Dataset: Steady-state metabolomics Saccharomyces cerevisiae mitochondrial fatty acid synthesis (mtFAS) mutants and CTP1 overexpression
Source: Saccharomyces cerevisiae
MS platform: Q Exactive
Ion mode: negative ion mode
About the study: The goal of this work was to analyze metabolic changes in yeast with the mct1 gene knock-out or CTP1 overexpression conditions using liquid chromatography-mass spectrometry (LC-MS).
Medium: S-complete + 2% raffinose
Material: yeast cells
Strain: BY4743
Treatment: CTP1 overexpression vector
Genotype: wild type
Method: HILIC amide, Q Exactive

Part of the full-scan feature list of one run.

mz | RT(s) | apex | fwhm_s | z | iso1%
117.021 | 346 | 3.8e6 | 3 | - | -
141.021 | 346 | 3.4e6 | 2 | - | -
121.028 | 346 | 2.6e6 | 2 | - | -
102.010 | 346 | 2.4e6 | 2 | - | -
230.105 | 347 | 2.4e6 | 12 | - | -
146.056 | 347 | 2.2e6 | 4 | - | -
82.041 | 348 | 6.0e6 | 1 | - | -
177.078 | 348 | 6.0e6 | 14 | - | -
201.078 | 348 | 4.5e6 | 10 | - | -
107.038 | 348 | 4.4e6 | 4 | - | -
81.046 | 348 | 4.2e6 | 2 | - | -
131.045 | 348 | 3.9e6 | 5 | - | -
170.047 | 348 | 3.9e6 | 5 | - | -
146.056 | 348 | 3.1e6 | 5 | - | -
191.094 | 348 | 2.7e6 | 12 | - | -
255.100 | 348 | 2.6e6 | 8 | - | -
165.078 | 348 | 2.3e6 | 5 | - | -
251.105 | 349 | 2.9e6 | 7 | - | -
82.030 | 349 | 6.1e6 | 4 | - | -
106.045 | 349 | 4.3e6 | 4 | - | -
509.299 | 350 | 2.4e6 | 4 | - | -
123.057 | 350 | 8.4e6 | 13 | 1 | 8
82.041 | 350 | 5.1e6 | 5 | - | -
110.036 | 350 | 4.9e6 | 3 | - | -
134.073 | 350 | 3.8e6 | 6 | - | -
526.315 | 350 | 3.3e6 | 2 | 1 | 29
144.057 | 351 | 1.6e7 | 6 | 1 | 10
116.026 | 351 | 1.5e7 | 5 | - | -
148.052 | 351 | 1.5e7 | 9 | 1 | 8
122.036 | 351 | 1.3e7 | 5 | - | -
89.015 | 351 | 1.1e7 | 5 | - | -
136.052 | 351 | 1.1e7 | 5 | 1 | 8
150.067 | 351 | 1.0e7 | 11 | 1 | 9
156.057 | 351 | 1.0e7 | 6 | - | -
183.068 | 351 | 1.0e7 | 5 | - | -
146.036 | 351 | 1.0e7 | 5 | 1 | 10
146.073 | 351 | 9.1e6 | 6 | 1 | 10
142.041 | 351 | 8.3e6 | 5 | - | -
155.037 | 351 | 7.9e6 | 5 | 1 | 7
185.083 | 351 | 7.7e6 | 6 | - | -
187.063 | 351 | 7.7e6 | 10 | 1 | 11
189.078 | 351 | 7.6e6 | 10 | - | -
133.041 | 351 | 7.4e6 | 10 | - | -
162.067 | 351 | 7.1e6 | 10 | - | -
169.052 | 351 | 7.0e6 | 5 | - | -
115.030 | 351 | 6.4e6 | 5 | - | -
202.074 | 351 | 5.3e6 | 12 | - | -
158.073 | 351 | 4.9e6 | 10 | - | -
174.067 | 351 | 4.2e6 | 10 | - | -
117.021 | 351 | 4.0e6 | 5 | - | -
119.062 | 351 | 4.0e6 | 5 | - | -
135.057 | 351 | 3.6e6 | 10 | - | -
228.089 | 351 | 3.5e6 | 9 | - | -
195.068 | 351 | 3.4e6 | 5 | - | -
197.083 | 351 | 3.3e6 | 6 | - | -
117.046 | 351 | 3.1e6 | 5 | - | -
170.072 | 351 | 2.8e6 | 6 | - | -
79.030 | 351 | 2.8e6 | 11 | - | -
158.055 | 351 | 2.7e6 | 5 | - | -
203.094 | 351 | 2.7e6 | 6 | - | -
129.046 | 351 | 2.4e6 | 6 | - | -
147.057 | 351 | 2.3e6 | 6 | - | -
131.062 | 351 | 2.2e6 | 5 | - | -
213.078 | 351 | 2.2e6 | 6 | - | -
90.010 | 351 | 1.7e7 | 3 | - | -
119.025 | 351 | 6.8e6 | 5 | 1 | 9
120.021 | 351 | 6.5e6 | 3 | - | -
147.031 | 351 | 5.4e6 | 5 | - | -
159.031 | 351 | 5.1e6 | 5 | - | -
141.021 | 351 | 4.5e6 | 3 | - | -
199.063 | 351 | 3.5e6 | 9 | - | -
181.052 | 351 | 3.2e6 | 5 | - | -
144.044 | 351 | 3.1e6 | 2 | - | -
172.052 | 351 | 3.0e6 | 10 | - | -
121.028 | 351 | 3.0e6 | 5 | - | -
144.021 | 351 | 2.7e6 | 4 | - | -
129.034 | 351 | 2.7e6 | 3 | - | -
124.015 | 351 | 2.4e6 | 5 | - | -
145.016 | 351 | 2.3e6 | 4 | - | -
176.083 | 351 | 2.2e6 | 5 | - | -
134.895 | 351 | 1.4e7 | 2 | - | -
118.005 | 352 | 3.0e6 | 4 | - | -
124.052 | 352 | 1.5e7 | 7 | - | -
121.041 | 352 | 5.9e6 | 11 | - | -
452.266 | 352 | 3.8e6 | 6 | - | -
138.067 | 352 | 3.1e6 | 12 | - | -
104.026 | 352 | 3.1e6 | 6 | - | -
164.083 | 352 | 2.2e6 | 6 | - | -
326.110 | 353 | 2.5e6 | 3 | - | -
266.089 | 353 | 6.9e6 | 6 | 1 | 11
245.078 | 353 | 3.6e6 | 6 | - | -
424.247 | 353 | 2.9e6 | 3 | - | -
134.895 | 354 | 9.9e6 | 1 | - | -
136.892 | 354 | 3.0e6 | 1 | - | -
82.030 | 354 | 5.5e6 | 1 | - | -
82.041 | 354 | 3.6e6 | 2 | - | -
160.052 | 355 | 7.3e6 | 10 | - | -
134.895 | 356 | 1.3e7 | 2 | - | -
190.062 | 356 | 2.2e6 | 10 | - | -
81.046 | 356 | 4.1e6 | 1 | - | -
91.034 | 356 | 2.7e6 | 1 | - | -
136.892 | 356 | 4.2e6 | 2 | - | -
396.215 | 356 | 4.0e6 | 2 | - | -
302.066 | 356 | 3.3e6 | 1 | - | -
98.025 | 357 | 2.8e6 | 5 | - | -
97.041 | 358 | 3.0e6 | 2 | - | -
137.036 | 358 | 2.5e6 | 11 | - | -
111.020 | 358 | 2.4e6 | 4 | - | -
125.036 | 358 | 2.3e6 | 3 | - | -
96.960 | 359 | 1.0e7 | 10 | - | -
85.004 | 359 | 4.8e6 | 9 | - | -
82.030 | 359 | 4.5e6 | 1 | - | -
82.041 | 359 | 3.1e6 | 2 | - | -
134.047 | 360 | 1.0e7 | 3 | - | -
136.892 | 360 | 6.4e6 | 2 | - | -
135.895 | 360 | 2.2e6 | 2 | - | -
597.305 | 362 | 1.2e7 | 2 | 1 | 31
407.220 | 362 | 8.6e6 | 3 | 1 | 21
368.184 | 362 | 3.2e6 | 3 | 1 | 16
496.268 | 362 | 2.8e6 | 2 | 1 | 28
470.252 | 362 | 2.3e6 | 2 | 1 | 27
83.025 | 362 | 1.3e7 | 1 | - | -
82.030 | 362 | 3.9e6 | 1 | - | -
82.030 | 363 | 2.7e6 | 1 | - | -
571.289 | 364 | 1.4e7 | 1 | 1 | 28
156.057 | 364 | 2.5e6 | 2 | - | -
183.068 | 364 | 2.2e6 | 2 | - | -
136.892 | 364 | 7.1e6 | 2 | - | -
135.895 | 364 | 2.7e6 | 3 | 1 | 16
109.041 | 364 | 1.6e7 | 1 | - | -
83.025 | 364 | 1.1e7 | 1 | - | -
124.052 | 364 | 5.7e6 | 1 | - | -
107.025 | 364 | 4.3e6 | 1 | - | -
95.025 | 364 | 3.8e6 | 1 | - | -
147.068 | 364 | 2.8e6 | 1 | - | -
217.003 | 365 | 4.9e6 | 1 | - | -
134.895 | 366 | 1.0e7 | 1 | - | -
106.041 | 366 | 8.8e6 | 2 | 1 | 6
122.025 | 366 | 3.4e6 | 2 | 1 | 7
109.041 | 366 | 3.1e6 | 2 | - | -
83.025 | 366 | 2.4e6 | 1 | - | -
130.041 | 367 | 3.3e6 | 1 | 1 | 7
120.057 | 367 | 2.4e6 | 2 | - | -
134.036 | 367 | 2.2e6 | 2 | - | -
569.273 | 367 | 7.8e6 | 2 | 1 | 28
217.003 | 367 | 4.8e6 | 2 | - | -
132.057 | 367 | 2.7e6 | 2 | - | -
543.258 | 367 | 2.4e6 | 1 | 1 | 29
515.226 | 367 | 2.2e6 | 1 | 1 | 27
109.041 | 370 | 2.3e6 | 2 | - | -
96.960 | 370 | 3.6e6 | 11 | - | -
133.051 | 370 | 1.5e7 | 11 | 1 | 2
487.195 | 374 | 4.9e6 | 5 | 1 | 23
348.983 | 375 | 4.6e6 | 10 | 1 | 13
255.935 | 375 | 2.9e6 | 9 | - | -
210.945 | 375 | 8.9e6 | 9 | - | -
333.009 | 375 | 1.3e7 | 11 | 1 | 11
151.026 | 377 | 2.8e6 | 8 | - | -
89.025 | 378 | 3.2e6 | 8 | - | -
134.895 | 380 | 9.2e6 | 14 | - | -
136.892 | 380 | 2.8e6 | 15 | - | -
239.987 | 382 | 2.3e6 | 7 | - | -
116.929 | 390 | 2.9e6 | 17 | - | -
135.032 | 390 | 2.6e6 | 45 | - | -
385.178 | 395 | 8.5e6 | 5 | 1 | 18
384.182 | 395 | 2.4e6 | 5 | - | -
273.070 | 395 | 2.4e6 | 7 | - | -
376.142 | 397 | 2.3e6 | 7 | 1 | 17
144.103 | 397 | 3.3e6 | 8 | - | -
88.040 | 398 | 4.1e6 | 2 | - | -
215.082 | 399 | 3.6e6 | 8 | 1 | 13
88.041 | 399 | 6.1e6 | 4 | 1 | 3
318.028 | 400 | 4.3e6 | 5 | 1 | 15
201.026 | 401 | 4.6e6 | 37 | - | -
217.003 | 402 | 5.6e6 | 33 | - | -
109.041 | 405 | 2.5e6 | 1 | - | -
106.041 | 405 | 3.8e6 | 1 | - | -
172.062 | 405 | 1.1e7 | 5 | - | -
245.039 | 405 | 3.4e6 | 3 | 1 | 10
111.020 | 406 | 5.3e6 | 1 | - | -
98.025 | 406 | 2.4e6 | 5 | 1 | 6
74.025 | 407 | 7.1e6 | 2 | 1 | 2
109.041 | 407 | 3.2e6 | 2 | - | -
164.065 | 407 | 2.6e6 | 2 | - | -
134.895 | 408 | 9.4e6 | 7 | - | -
111.020 | 408 | 6.9e6 | 2 | - | -
136.892 | 408 | 3.0e6 | 8 | - | -
74.025 | 409 | 7.7e6 | 3 | - | -
188.039 | 409 | 2.4e6 | 5 | - | -
136.863 | 409 | 2.3e6 | 5 | - | -
180.067 | 410 | 4.4e6 | 6 | 1 | 12
164.065 | 410 | 2.7e6 | 1 | - | -
445.091 | 410 | 2.6e6 | 9 | - | -
123.902 | 410 | 2.2e6 | 5 | - | -
116.036 | 410 | 8.6e6 | 7 | 1 | 8
217.119 | 410 | 5.4e6 | 5 | 1 | 13
130.092 | 410 | 4.6e6 | 1 | - | -
332.146 | 410 | 4.0e6 | 5 | 1 | 19
134.865 | 410 | 5.0e6 | 5 | - | -
132.868 | 410 | 8.7e6 | 5 | - | -
288.060 | 410 | 6.4e6 | 5 | - | -
209.049 | 410 | 3.6e6 | 4 | 1 | 14
594.154 | 410 | 2.9e6 | 6 | - | -
261.109 | 410 | 2.7e6 | 5 | 1 | 14
241.007 | 411 | 5.8e6 | 5 | 1 | 9
272.997 | 411 | 5.7e6 | 5 | - | -
115.921 | 411 | 3.5e6 | 6 | - | -
205.089 | 411 | 2.7e6 | 6 | - | -
100.934 | 411 | 2.3e6 | 6 | - | -
423.089 | 411 | 2.3e6 | 5 | 1 | 32
445.128 | 411 | 8.1e6 | 6 | 1 | 26
111.020 | 411 | 7.8e6 | 5 | - | -
116.929 | 411 | 7.3e6 | 8 | - | -
109.041 | 411 | 4.8e6 | 6 | 1 | 8
259.018 | 411 | 4.5e6 | 5 | 1 | 15
672.177 | 411 | 2.9e6 | 3 | 1 | 36
75.009 | 411 | 2.3e6 | 5 | - | -
429.154 | 411 | 7.1e6 | 6 | 1 | 25
157.062 | 411 | 3.7e6 | 6 | - | -
406.117 | 411 | 2.4e6 | 8 | - | -
633.165 | 412 | 2.8e6 | 5 | - | -
390.143 | 412 | 2.5e6 | 9 | - | -
383.097 | 412 | 2.5e6 | 4 | 1 | 13
242.003 | 412 | 8.5e6 | 2 | 1 | 10
231.077 | 412 | 4.0e6 | 9 | - | -
667.182 | 412 | 2.2e6 | 5 | - | -
142.066 | 412 | 6.2e6 | 9 | - | -
628.171 | 412 | 3.4e6 | 5 | - | -
159.093 | 413 | 1.6e7 | 8 | 1 | 10
131.091 | 413 | 1.6e7 | 2 | - | -
103.056 | 413 | 4.1e6 | 11 | - | -
424.081 | 413 | 4.2e6 | 8 | - | -
589.160 | 413 | 4.0e6 | 7 | 1 | 39
186.056 | 413 | 2.4e6 | 8 | - | -
72.009 | 413 | 4.0e6 | 10 | - | -
204.080 | 413 | 3.1e6 | 8 | - | -
205.089 | 413 | 3.0e6 | 2 | - | -
192.067 | 414 | 3.7e6 | 12 | 1 | 22
238.940 | 414 | 1.5e7 | 9 | - | -
516.165 | 414 | 2.8e6 | 5 | 1 | 35
315.058 | 415 | 1.6e7 | 5 | 1 | 10
555.176 | 415 | 4.2e6 | 4 | 1 | 39
114.020 | 415 | 1.3e7 | 7 | - | -
111.020 | 415 | 4.5e6 | 2 | - | -
194.950 | 415 | 8.3e6 | 8 | - | -
257.950 | 415 | 4.1e6 | 7 | - | -
114.033 | 415 | 3.6e6 | 5 | - | -
378.024 | 415 | 3.4e6 | 4 | - | -
353.014 | 415 | 5.0e6 | 7 | - | -
96.009 | 415 | 4.1e6 | 6 | - | -
417.035 | 415 | 3.6e6 | 4 | - | -
411.107 | 415 | 3.1e6 | 6 | 1 | 26
390.097 | 416 | 3.9e6 | 5 | 1 | 18
70.030 | 416 | 2.9e6 | 6 | - | -
254.956 | 416 | 2.7e6 | 6 | - | -
158.023 | 416 | 3.8e6 | 5 | - | -
130.081 | 416 | 3.0e6 | 2 | - | -
130.081 | 416 | 7.0e6 | 4 | - | -
349.034 | 417 | 4.1e6 | 4 | - | -
111.020 | 417 | 7.2e6 | 2 | - | -
482.180 | 417 | 5.4e6 | 9 | - | -
521.191 | 417 | 4.2e6 | 11 | - | -
344.039 | 417 | 3.4e6 | 4 | - | -
484.176 | 418 | 2.8e6 | 7 | - | -
406.110 | 418 | 8.6e6 | 4 | 1 | 18
201.042 | 418 | 2.9e6 | 6 | - | -
308.050 | 418 | 2.7e6 | 6 | - | -
379.052 | 418 | 2.5e6 | 3 | - | -
146.046 | 418 | 2.3e6 | 6 | - | -
130.082 | 419 | 1.3e7 | 6 | - | -
281.112 | 419 | 3.6e6 | 9 | - | -
388.045 | 419 | 3.5e6 | 4 | - | -
279.060 | 419 | 4.4e6 | 6 | - | -
448.122 | 419 | 4.2e6 | 3 | - | -
129.033 | 419 | 4.0e6 | 5 | - | -
295.033 | 419 | 3.4e6 | 4 | - | -
298.963 | 420 | 1.6e7 | 5 | 1 | 16
200.041 | 420 | 1.1e7 | 5 | - | -
247.093 | 420 | 4.9e6 | 6 | - | -
297.086 | 421 | 2.4e6 | 7 | - | -
171.066 | 421 | 3.7e6 | 5 | - | -
377.123 | 421 | 1.2e7 | 9 | 1 | 16
134.895 | 421 | 9.8e6 | 8 | - | -
453.191 | 421 | 4.3e6 | 8 | - | -
115.921 | 422 | 1.0e7 | 3 | - | -
209.950 | 422 | 6.8e6 | 3 | - | -
401.094 | 422 | 3.7e6 | 4 | - | -
136.892 | 422 | 3.7e6 | 6 | - | -
113.061 | 422 | 3.1e6 | 3 | - | -
127.077 | 422 | 2.8e6 | 4 | - | -
180.067 | 422 | 2.7e6 | 6 | - | -
115.040 | 422 | 2.3e6 | 10 | - | -
319.097 | 422 | 3.8e6 | 8 | - | -
452.188 | 423 | 3.1e6 | 6 | - | -
455.188 | 423 | 2.4e6 | 3 | - | -
131.085 | 423 | 9.6e6 | 8 | 1 | 11
317.101 | 423 | 8.4e6 | 10 | - | -
100.934 | 423 | 6.9e6 | 5 | - | -
188.093 | 423 | 3.1e6 | 14 | - | -
379.118 | 423 | 4.4e6 | 9 | - | -
362.103 | 423 | 4.2e6 | 6 | - | -
353.078 | 423 | 2.6e6 | 5 | - | -
363.107 | 424 | 3.0e6 | 7 | - | -
360.107 | 424 | 8.4e6 | 6 | 1 | 12
134.047 | 424 | 3.3e6 | 25 | - | -
115.921 | 424 | 8.9e6 | 3 | - | -
183.041 | 424 | 3.8e6 | 6 | - | -
414.246 | 424 | 3.3e6 | 7 | 1 | 36
213.013 | 424 | 5.3e6 | 4 | - | -
117.929 | 424 | 2.2e6 | 4 | - | -
283.164 | 425 | 1.4e7 | 8 | 1 | 14
130.139 | 425 | 3.4e6 | 7 | - | -
299.138 | 425 | 1.0e7 | 8 | - | -
430.223 | 425 | 2.6e6 | 8 | - | -
130.072 | 425 | 2.5e6 | 3 | - | -
130.102 | 425 | 2.5e6 | 6 | - | -
116.929 | 426 | 1.3e7 | 8 | - | -
187.109 | 426 | 2.4e6 | 6 | - | -
217.119 | 428 | 3.0e6 | 8 | - | -
96.960 | 428 | 2.4e6 | 17 | - | -
111.020 | 431 | 3.7e6 | 2 | - | -
128.040 | 432 | 2.6e6 | 2 | - | -
128.040 | 433 | 2.3e6 | 1 | 1 | 11
116.929 | 433 | 5.6e6 | 4 | - | -
128.040 | 434 | 3.1e6 | 1 | - | -
111.020 | 435 | 3.3e6 | 2 | - | -
89.025 | 435 | 4.4e6 | 2 | - | -
282.084 | 436 | 1.2e7 | 11 | - | -
212.090 | 436 | 2.4e6 | 20 | 1 | 12
111.020 | 437 | 2.9e6 | 2 | - | -
89.025 | 438 | 7.3e6 | 1 | - | -
242.003 | 439 | 3.2e6 | 9 | 1 | 8
111.020 | 440 | 3.0e6 | 2 | - | -
113.025 | 441 | 6.1e6 | 5 | - | -
310.151 | 441 | 2.7e6 | 10 | - | -
308.050 | 441 | 3.6e6 | 7 | 1 | 11
111.020 | 441 | 3.2e6 | 2 | - | -
128.031 | 442 | 2.4e6 | 1 | - | -
111.020 | 443 | 2.8e6 | 1 | - | -
219.077 | 444 | 9.3e6 | 13 | - | -
111.020 | 444 | 3.3e6 | 2 | - | -
128.032 | 444 | 3.3e6 | 1 | - | -
128.031 | 444 | 3.2e6 | 2 | - | -
128.031 | 445 | 3.7e6 | 2 | - | -
85.030 | 445 | 3.4e6 | 6 | - | -
85.030 | 447 | 4.1e6 | 1 | - | -
111.020 | 447 | 3.8e6 | 3 | 1 | 6
85.030 | 447 | 4.3e6 | 1 | - | -
227.140 | 448 | 2.5e6 | 7 | 1 | 14
128.032 | 448 | 4.7e6 | 2 | - | -
149.047 | 449 | 2.9e6 | 4 | - | -
128.031 | 450 | 5.8e6 | 7 | - | -
187.072 | 450 | 2.9e6 | 12 | - | -
319.077 | 450 | 2.2e6 | 10 | - | -
111.020 | 451 | 3.9e6 | 4 | - | -
299.068 | 451 | 3.5e6 | 15 | - | -
329.111 | 451 | 3.2e6 | 12 | - | -
111.020 | 452 | 4.4e6 | 2 | - | -
149.047 | 452 | 4.3e6 | 6 | - | -
502.066 | 452 | 2.6e6 | 8 | 1 | 26
161.046 | 453 | 1.1e7 | 26 | - | -
143.035 | 453 | 1.1e7 | 26 | - | -
119.035 | 453 | 8.0e6 | 17 | - | -
131.035 | 453 | 4.8e6 | 26 | - | -
130.040 | 453 | 4.7e6 | 1 | - | -
101.025 | 454 | 9.0e6 | 8 | - | -
111.020 | 454 | 4.2e6 | 1 | - | -
100.041 | 454 | 2.8e6 | 13 | - | -
101.025 | 454 | 8.2e6 | 1 | - | -
128.031 | 454 | 7.9e6 | 5 | - | -
128.031 | 455 | 8.3e6 | 6 | - | -
279.060 | 455 | 1.1e7 | 15 | - | -
278.981 | 455 | 7.1e6 | 11 | - | -
130.040 | 455 | 5.0e6 | 1 | 1 | 9
242.960 | 455 | 3.3e6 | 10 | - | -
333.006 | 455 | 2.7e6 | 8 | - | -
227.961 | 455 | 1.0e7 | 8 | - | -
128.032 | 455 | 9.0e6 | 2 | - | -
111.020 | 455 | 4.0e6 | 1 | 1 | 8
209.950 | 455 | 2.5e6 | 8 | - | -
295.033 | 456 | 3.3e6 | 12 | - | -
130.040 | 456 | 5.0e6 | 8 | - | -
310.103 | 456 | 2.7e6 | 12 | - | -
111.020 | 456 | 3.2e6 | 2 | - | -
111.020 | 458 | 3.9e6 | 1 | - | -
116.929 | 459 | 8.7e6 | 22 | - | -
87.009 | 460 | 5.4e6 | 20 | - | -
128.032 | 460 | 7.2e6 | 3 | - | -
200.041 | 461 | 4.2e6 | 9 | - | -
85.030 | 461 | 7.3e6 | 4 | - | -
95.014 | 462 | 3.2e6 | 18 | 1 | 10
111.020 | 462 | 3.3e6 | 3 | - | -
125.025 | 463 | 3.3e6 | 27 | - | -
248.077 | 463 | 4.0e6 | 9 | - | -
217.030 | 464 | 1.0e7 | 27 | - | -
85.030 | 464 | 6.9e6 | 2 | - | -
119.035 | 464 | 5.8e6 | 10 | - | -
111.020 | 464 | 3.7e6 | 1 | - | -
173.093 | 465 | 4.4e6 | 6 | - | -
71.014 | 466 | 1.5e7 | 3 | - | -
